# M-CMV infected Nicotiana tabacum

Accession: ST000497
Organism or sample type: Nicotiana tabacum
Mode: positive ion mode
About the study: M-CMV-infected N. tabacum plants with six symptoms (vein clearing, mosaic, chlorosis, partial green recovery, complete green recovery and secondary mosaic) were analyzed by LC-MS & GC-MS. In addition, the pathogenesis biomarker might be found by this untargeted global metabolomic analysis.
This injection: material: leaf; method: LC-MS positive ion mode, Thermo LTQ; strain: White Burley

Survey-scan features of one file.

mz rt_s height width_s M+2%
620.5 367 7.6e4 3 -
622.1 367 5.9e4 3 -
798.7 367 4.8e4 2 -
824.8 367 4.0e4 7 -
889.8 367 4.0e4 2 -
919.0 367 2.4e4 4 -
625.8 367 2.4e4 3 -
842.5 367 1.9e4 3 -
619.7 367 5.5e4 3 -
415.3 367 2.5e4 3 -
482.3 367 1.9e4 4 -
891.5 367 1.7e4 3 -
904.3 368 7.8e4 4 -
416.7 368 6.7e4 3 -
454.1 368 6.1e4 4 -
557.0 368 4.5e4 3 -
852.2 368 3.6e4 2 -
790.6 368 3.5e4 4 -
845.7 368 2.5e4 3 -
930.7 368 1.9e4 8 -
861.3 368 1.7e4 4 -
690.6 368 2.5e4 1 -
688.5 368 2.2e4 4 -
906.3 369 9.0e4 11 -
612.4 369 7.9e4 5 -
909.5 369 4.7e4 4 -
874.3 369 2.4e4 5 -
932.6 369 2.3e4 4 -
634.5 369 2.3e4 7 -
863.8 369 2.2e4 10 -
970.5 369 1.6e4 4 -
852.0 369 3.3e4 11 -
850.7 369 2.6e4 9 -
591.5 369 2.2e4 1 -
978.8 369 1.9e4 4 -
741.7 369 1.6e4 3 -
568.6 370 5.2e4 2 19
965.9 370 5.0e4 3 25
984.2 370 2.9e4 3 -
960.6 370 2.2e4 8 -
849.8 370 1.9e4 9 -
551.6 370 1.7e4 2 -
907.3 370 7.6e4 5 -
609.8 370 7.5e4 6 -
615.7 370 5.1e4 4 -
980.2 370 4.2e4 4 -
803.7 370 3.4e4 2 -
786.8 370 1.9e4 3 -
732.2 370 1.7e4 2 -
982.1 371 3.5e4 9 -
822.7 371 3.5e4 8 -
943.8 371 3.0e4 4 -
160.3 371 1.9e4 4 -
869.5 371 1.8e4 2 -
905.9 371 5.7e4 4 -
902.8 371 4.9e4 11 -
848.8 371 2.9e4 5 -
192.1 371 2.2e4 9 -
411.4 371 5.8e4 4 -
766.1 371 3.3e4 4 -
390.2 371 3.2e4 2 -
854.4 371 3.0e4 3 -
301.3 371 2.1e4 16 -
820.8 371 2.0e4 4 -
794.7 371 1.9e4 9 -
908.6 372 4.3e4 8 -
791.9 372 4.2e4 3 -
786.2 372 3.0e4 3 -
900.7 372 2.4e4 8 -
702.5 372 6.2e4 8 -
901.9 372 4.9e4 12 -
881.9 372 2.6e4 5 -
853.0 373 2.7e4 3 -
953.8 373 2.5e4 4 -
834.4 373 2.2e4 6 -
993.4 373 2.1e4 3 -
979.5 373 2.0e4 5 -
705.8 373 1.8e4 8 -
899.8 373 1.8e4 7 -
802.9 373 1.8e4 5 -
883.9 373 1.7e4 3 -
239.3 373 1.6e4 6 -
846.6 373 2.7e4 7 -
704.5 373 2.0e4 4 -
820.2 373 2.0e4 6 -
817.8 373 1.8e4 4 -
591.7 373 1.8e4 4 -
802.2 373 1.8e4 3 -
431.5 373 1.7e4 4 -
835.7 373 1.6e4 8 -
861.8 373 1.6e4 6 -
925.8 374 7.2e4 4 -
904.7 374 5.6e4 4 -
408.6 374 5.6e4 3 -
594.3 374 5.5e4 3 11
808.6 374 2.9e4 8 -
585.7 374 2.5e4 6 -
917.7 374 2.0e4 9 -
818.4 374 1.9e4 3 -
892.8 374 1.9e4 7 -
